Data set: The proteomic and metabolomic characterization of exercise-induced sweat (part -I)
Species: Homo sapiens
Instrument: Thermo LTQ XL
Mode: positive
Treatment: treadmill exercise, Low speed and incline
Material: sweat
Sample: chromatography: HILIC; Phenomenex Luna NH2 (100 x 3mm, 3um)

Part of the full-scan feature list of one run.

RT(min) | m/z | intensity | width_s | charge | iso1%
8.27 | 75.099 | 2.0e5 | 1 | - | -
8.27 | 86.096 | 1.7e5 | 2 | - | -
8.28 | 152.035 | 1.7e5 | 4 | - | -
8.33 | 72.080 | 1.6e5 | 2 | - | -
8.37 | 72.080 | 1.7e5 | 2 | - | -
8.45 | 124.086 | 1.5e5 | 4 | - | -
8.47 | 186.877 | 1.8e5 | 1 | - | -
8.49 | 186.868 | 2.1e5 | 2 | - | -
8.50 | 212.149 | 1.8e5 | 4 | - | -
8.50 | 75.100 | 1.9e5 | 7 | - | -
8.57 | 186.864 | 2.0e5 | 1 | - | -
8.61 | 72.080 | 1.8e5 | 12 | - | -
8.63 | 212.148 | 1.5e5 | 3 | - | -
8.64 | 73.076 | 1.6e5 | 1 | - | -
8.67 | 115.086 | 1.5e5 | 3 | - | -
8.69 | 212.149 | 1.8e5 | 2 | - | -
8.70 | 75.100 | 1.7e5 | 8 | - | -
8.73 | 72.080 | 1.9e5 | 8 | - | -
8.77 | 87.091 | 2.0e5 | 6 | - | -
8.78 | 186.873 | 2.1e5 | 2 | - | -
8.82 | 115.086 | 1.6e5 | 2 | - | -
8.82 | 75.100 | 1.7e5 | 2 | - | -
8.91 | 87.091 | 1.7e5 | 6 | - | -
8.92 | 72.080 | 2.0e5 | 7 | - | -
8.94 | 75.100 | 1.7e5 | 2 | - | -
8.98 | 87.091 | 1.6e5 | 2 | - | -
9.00 | 75.100 | 1.4e5 | 3 | - | -
9.04 | 72.080 | 2.1e5 | 17 | - | -
9.05 | 86.096 | 2.3e5 | 55 | - | -
9.09 | 87.091 | 2.1e5 | 5 | - | -
9.09 | 75.099 | 1.6e5 | 1 | - | -
9.17 | 186.883 | 1.9e5 | 1 | - | -
9.29 | 86.096 | 1.8e5 | 9 | - | -
9.30 | 186.874 | 2.1e5 | 2 | - | -
9.34 | 75.100 | 1.8e5 | 13 | - | -
9.36 | 72.080 | 1.5e5 | 3 | - | -
9.38 | 87.091 | 1.9e5 | 17 | - | -
9.47 | 186.868 | 2.1e5 | 3 | - | -
9.47 | 186.850 | 1.7e5 | 2 | - | -
9.47 | 75.099 | 2.0e5 | 2 | - | -
9.48 | 72.081 | 1.9e5 | 5 | - | -
9.48 | 73.076 | 1.6e5 | 3 | - | -
9.48 | 86.096 | 1.9e5 | 14 | - | -
9.52 | 87.091 | 1.8e5 | 7 | - | -
9.54 | 75.099 | 2.3e5 | 4 | - | -
9.58 | 90.091 | 1.9e5 | 4 | - | -
9.60 | 87.091 | 2.4e5 | 2 | - | -
9.62 | 73.076 | 1.8e5 | 1 | - | -
9.63 | 75.100 | 1.6e5 | 4 | - | -
9.64 | 87.091 | 1.9e5 | 3 | - | -
9.66 | 90.091 | 1.9e5 | 2 | - | -
9.70 | 87.092 | 1.6e5 | 2 | - | -
9.72 | 90.091 | 2.8e5 | 7 | - | -
9.72 | 186.864 | 2.5e5 | 3 | - | -
9.73 | 73.076 | 1.5e5 | 2 | - | -
9.76 | 86.096 | 2.7e5 | 18 | - | -
9.76 | 75.100 | 2.4e5 | 6 | - | -
9.79 | 74.096 | 3.6e6 | 305 | - | -
9.80 | 72.081 | 1.8e5 | 2 | - | -
9.82 | 73.076 | 1.6e5 | 1 | - | -
9.86 | 100.112 | 1.5e6 | 213 | - | -
9.88 | 72.080 | 1.5e5 | 4 | - | -
9.90 | 75.100 | 1.7e5 | 2 | - | -
9.91 | 87.091 | 1.8e5 | 8 | - | -
9.93 | 73.076 | 1.5e5 | 2 | - | -
9.96 | 186.868 | 2.0e5 | 2 | - | -
9.97 | 72.080 | 1.6e5 | 3 | - | -
10.03 | 90.091 | 2.3e5 | 10 | - | -
10.04 | 186.898 | 1.9e5 | 3 | - | -
10.05 | 186.872 | 2.2e5 | 2 | - | -
10.06 | 90.091 | 2.6e5 | 2 | - | -
10.07 | 72.080 | 1.9e5 | 3 | - | -
10.08 | 75.099 | 2.0e5 | 1 | - | -
10.12 | 90.091 | 2.6e5 | 10 | - | -
10.12 | 186.872 | 2.2e5 | 3 | - | -
10.16 | 186.884 | 1.8e5 | 1 | - | -
10.16 | 86.096 | 1.5e5 | 4 | - | -
10.17 | 186.868 | 2.2e5 | 2 | - | -
10.20 | 75.100 | 1.6e5 | 4 | - | -
10.23 | 73.076 | 1.7e5 | 1 | - | -
10.24 | 186.887 | 1.9e5 | 2 | - | -
10.25 | 75.099 | 1.8e5 | 1 | - | -
10.29 | 87.091 | 2.3e5 | 5 | - | -
10.30 | 72.080 | 1.6e5 | 2 | - | -
10.32 | 76.039 | 1.5e5 | 1 | - | -
10.33 | 70.065 | 1.5e5 | 1 | - | -
10.34 | 86.096 | 2.2e5 | 9 | - | -
10.37 | 90.091 | 1.9e5 | 2 | - | -
10.39 | 186.873 | 2.4e5 | 3 | - | -
10.42 | 76.039 | 1.6e5 | 1 | - | -
10.43 | 186.865 | 2.5e5 | 1 | - | -
10.45 | 90.091 | 2.3e5 | 2 | - | -
10.47 | 72.081 | 1.5e5 | 3 | - | -
10.51 | 86.096 | 2.1e5 | 10 | - | -
10.52 | 90.091 | 1.8e5 | 3 | - | -
10.52 | 76.039 | 1.6e5 | 4 | - | -
10.55 | 86.096 | 1.8e5 | 1 | - | -
10.56 | 186.867 | 2.1e5 | 3 | - | -
10.57 | 212.148 | 1.7e5 | 2 | - | -
10.57 | 186.888 | 2.0e5 | 2 | - | -
10.61 | 208.039 | 2.2e5 | 4 | - | -
10.62 | 84.959 | 2.8e5 | 6 | - | -
10.63 | 168.016 | 4.7e5 | 14 | - | -
10.64 | 90.526 | 2.9e5 | 7 | - | -
10.64 | 171.005 | 2.1e5 | 4 | - | -
10.64 | 171.991 | 3.8e5 | 13 | - | -
10.65 | 102.033 | 2.8e5 | 5 | - | -
10.65 | 167.012 | 8.9e6 | 17 | - | -
10.65 | 125.986 | 3.0e6 | 17 | - | -
10.65 | 255.944 | 8.8e5 | 5 | - | -
10.67 | 185.023 | 2.6e5 | 7 | - | -
10.67 | 166.087 | 1.8e5 | 1 | - | -
10.69 | 88.075 | 6.3e5 | 207 | - | -
10.69 | 208.039 | 1.9e5 | 2 | - | -
10.72 | 83.060 | 1.9e5 | 4 | - | -
10.73 | 62.060 | 2.4e5 | 2 | - | -
10.73 | 195.122 | 5.5e5 | 5 | - | -
10.73 | 90.091 | 3.5e5 | 7 | - | -
10.73 | 74.060 | 4.8e5 | 4 | - | -
10.74 | 213.018 | 6.6e5 | 14 | - | -
10.74 | 115.086 | 1.6e6 | 4 | - | -
10.75 | 61.039 | 9.6e5 | 5 | - | -
10.75 | 106.086 | 2.8e5 | 5 | - | -
10.75 | 150.112 | 4.9e5 | 4 | - | -
10.75 | 186.018 | 3.7e5 | 4 | - | -
10.75 | 102.034 | 2.4e5 | 9 | - | -
10.76 | 171.006 | 1.7e5 | 1 | - | -
10.78 | 105.042 | 4.2e5 | 7 | - | -
10.80 | 118.086 | 2.1e6 | 9 | - | -
10.80 | 124.100 | 1.0e6 | 6 | - | -
10.80 | 90.525 | 1.7e5 | 4 | - | -
10.82 | 139.119 | 2.1e6 | 7 | - | -
10.82 | 72.080 | 3.0e5 | 9 | - | -
10.82 | 90.091 | 2.4e5 | 3 | - | -
10.83 | 83.060 | 1.8e5 | 2 | - | -
10.83 | 150.058 | 2.1e5 | 3 | - | -
10.88 | 133.105 | 2.0e5 | 2 | - | -
10.88 | 186.865 | 2.9e5 | 1 | - | -
10.90 | 83.060 | 1.6e5 | 2 | - | -
10.93 | 122.084 | 2.0e5 | 1 | - | -
10.94 | 70.065 | 1.9e5 | 1 | - | -
10.99 | 186.868 | 2.5e5 | 1 | - | -
11.01 | 195.122 | 2.5e5 | 1 | - | -
11.03 | 72.080 | 2.3e5 | 10 | - | -
11.03 | 94.062 | 3.6e5 | 18 | - | -
11.03 | 122.085 | 2.4e5 | 6 | - | -
11.07 | 195.122 | 2.5e5 | 6 | - | -
11.09 | 120.065 | 1.6e5 | 2 | - | -
11.11 | 72.081 | 2.3e5 | 5 | - | -
11.12 | 171.149 | 1.7e5 | 1 | - | -
11.12 | 122.084 | 1.9e5 | 3 | - | -
11.13 | 61.039 | 2.5e5 | 5 | - | -
11.13 | 186.864 | 2.1e5 | 2 | - | -
11.15 | 83.060 | 1.7e5 | 2 | - | -
11.18 | 120.065 | 1.7e5 | 2 | - | -
11.19 | 186.860 | 1.9e5 | 1 | - | -
11.19 | 166.086 | 3.4e5 | 11 | - | -
11.19 | 122.084 | 2.0e5 | 5 | - | -
11.19 | 72.080 | 1.6e5 | 2 | - | -
11.20 | 94.062 | 2.9e5 | 4 | - | -
11.21 | 186.878 | 2.8e5 | 1 | - | -
11.21 | 115.086 | 2.3e5 | 3 | - | -
11.22 | 83.060 | 1.8e5 | 4 | - | -
11.29 | 150.058 | 1.7e5 | 2 | - | -
11.30 | 115.086 | 3.8e5 | 3 | - | -
11.30 | 195.122 | 3.4e5 | 3 | - | -
11.30 | 74.060 | 3.2e5 | 25 | - | -
11.33 | 61.039 | 2.9e5 | 12 | - | -
11.35 | 150.058 | 1.4e5 | 1 | - | -
11.36 | 73.076 | 1.7e5 | 1 | - | -
11.40 | 83.060 | 2.5e5 | 2 | - | -
11.41 | 150.058 | 2.3e5 | 3 | - | -
11.41 | 166.086 | 3.7e5 | 13 | - | -
11.42 | 72.081 | 2.1e5 | 4 | - | -
11.43 | 61.039 | 3.2e5 | 3 | - | -
11.43 | 94.062 | 3.5e5 | 3 | - | -
11.44 | 120.065 | 1.8e5 | 3 | - | -
11.45 | 186.869 | 2.4e5 | 2 | - | -
11.46 | 150.058 | 1.6e5 | 1 | - | -
11.49 | 83.060 | 2.1e5 | 3 | - | -
11.49 | 70.065 | 1.7e5 | 2 | - | -
11.50 | 150.057 | 1.6e5 | 2 | - | -
11.54 | 195.122 | 2.6e5 | 6 | - | -
11.57 | 132.101 | 4.8e6 | 1 | - | -
11.57 | 166.086 | 7.1e5 | 1 | - | -
11.57 | 86.096 | 5.2e5 | 1 | - | -
11.57 | 72.081 | 2.6e5 | 8 | - | -
11.57 | 73.076 | 1.6e5 | 2 | - | -
11.59 | 125.986 | 2.6e5 | 2 | - | -
11.59 | 186.876 | 2.7e5 | 5 | - | -
11.62 | 115.086 | 3.2e5 | 4 | - | -
11.62 | 195.122 | 2.7e5 | 4 | - | -
11.64 | 61.039 | 2.3e5 | 8 | - | -
11.65 | 150.058 | 2.4e5 | 2 | - | -
11.65 | 125.985 | 1.5e5 | 1 | - | -
11.66 | 122.085 | 2.5e5 | 3 | - | -
11.66 | 120.066 | 1.8e5 | 1 | - | -
11.70 | 186.866 | 2.5e5 | 3 | - | -
11.71 | 120.065 | 1.8e5 | 2 | - | -
11.72 | 122.084 | 2.1e5 | 3 | - | -
